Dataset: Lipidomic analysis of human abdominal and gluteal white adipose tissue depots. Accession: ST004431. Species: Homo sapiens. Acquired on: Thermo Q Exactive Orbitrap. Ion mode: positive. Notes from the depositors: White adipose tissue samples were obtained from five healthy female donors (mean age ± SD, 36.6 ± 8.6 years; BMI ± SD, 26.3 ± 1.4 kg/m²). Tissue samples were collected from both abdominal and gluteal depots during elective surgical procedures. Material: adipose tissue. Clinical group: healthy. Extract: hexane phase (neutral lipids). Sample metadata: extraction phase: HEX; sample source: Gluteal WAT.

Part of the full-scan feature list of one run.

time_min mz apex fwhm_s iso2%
3.03 427.2464 5.9e4 75 -
3.03 419.2482 4.9e4 29 -
3.08 333.3004 1.7e5 133 -
3.08 500.3596 1.5e5 13 -
3.12 526.4324 5.7e5 214 -
3.12 560.4170 5.3e5 13 -
3.12 411.1728 1.0e5 62 -
3.12 456.2311 7.0e4 11 -
3.12 327.2021 4.9e4 53 -
3.12 531.4094 4.4e4 21 -
3.12 252.2175 4.0e4 24 -
3.16 358.3686 4.9e5 66 10
3.16 380.3378 4.6e5 16 -
3.16 363.3110 2.1e5 16 -
3.16 530.3702 1.6e5 11 -
3.16 311.2570 1.2e5 219 -
3.16 746.5638 1.1e5 272 -
3.16 602.4280 9.5e4 202 -
3.16 395.7904 7.2e4 165 -
3.16 513.0956 5.0e4 104 -
3.21 464.3594 1.2e6 536 -
3.21 422.3493 1.2e5 11 -
3.21 644.4950 6.4e4 141 -
3.25 516.3909 6.7e5 13 -
3.25 482.4062 6.2e5 227 -
3.25 336.3114 5.0e5 16 -
3.25 319.2848 4.7e5 16 -
3.25 456.3327 1.8e5 11 -
3.25 702.5377 1.6e5 254 -
3.25 790.5896 9.4e4 165 -
3.25 470.8534 6.5e4 155 -
3.25 739.6291 6.5e4 210 -
3.25 306.3006 6.3e4 83 -
3.25 369.3846 5.2e4 35 -
3.25 287.1489 4.3e4 13 -
3.30 376.2705 1.3e5 16 -
3.30 352.3217 1.3e5 13 -
3.30 313.3664 1.2e5 491 -
3.30 733.5197 6.2e4 19 -
3.30 426.3249 5.4e4 67 -
3.30 505.3936 5.1e4 40 -
3.30 508.3694 4.1e4 56 -
3.34 275.2586 3.5e5 13 -
3.34 659.5145 8.7e4 112 -
3.34 448.3400 7.7e4 123 -
3.34 834.6156 5.4e4 181 -
3.34 482.8562 4.7e4 45 -
3.34 532.3525 4.3e4 16 -
3.39 284.3317 9.2e5 227 -
3.39 728.4890 2.5e5 11 -
3.39 412.3063 1.6e5 13 -
3.39 292.2851 1.2e5 13 -
3.39 320.3164 7.2e4 21 -
3.39 429.1228 4.8e4 85 -
3.39 372.0669 4.2e4 37 -
3.39 271.1544 4.1e4 30 -
3.43 438.3800 7.9e5 101 -
3.43 472.3644 7.8e5 11 -
3.43 420.3329 7.6e5 536 -
3.43 315.2326 5.4e5 8 -
3.43 267.1233 2.9e5 13 -
3.43 376.3066 2.9e5 288 -
3.43 323.1856 1.4e5 11 -
3.43 289.2743 1.3e5 112 -
3.43 615.4870 1.1e5 141 -
3.43 251.1647 6.5e4 72 -
3.43 385.3794 6.0e4 35 -
3.43 754.6548 4.9e4 62 -
3.43 795.7271 4.7e4 154 -
3.43 314.3423 4.7e4 29 -
3.43 684.5769 4.5e4 19 -
3.52 337.2355 1.3e6 11 -
3.52 360.3115 8.1e5 11 -
3.52 332.2801 3.9e5 14 -
3.52 460.2938 5.7e4 128 -
3.52 261.1118 4.5e4 22 -
3.57 658.5113 2.0e5 270 -
3.61 428.3381 6.3e5 11 -
3.61 368.2802 1.1e5 11 -
3.61 491.1130 9.1e4 157 -
3.61 638.3099 7.1e4 86 -
3.61 796.7395 5.9e4 187 -
3.61 736.6101 4.5e4 22 -
3.61 374.0637 4.3e4 19 -
3.66 394.3536 5.8e5 107 -
3.66 485.3615 1.6e5 14 -
3.66 427.3580 1.0e5 11 -
3.66 733.5196 6.9e4 22 -
3.66 747.5670 5.1e4 86 -
3.70 504.3210 6.0e4 131 -
3.70 698.5937 5.5e4 173 -
3.70 314.2777 5.5e4 24 -
3.70 901.8069 5.1e4 19 -
3.75 357.3118 2.8e5 11 -
3.75 637.3062 1.8e5 187 -
3.75 571.4617 1.3e5 155 -
3.75 377.3269 1.3e5 219 -
3.75 484.4172 1.1e5 13 -
3.75 308.2801 6.2e4 203 -
3.75 640.5871 5.7e4 200 -
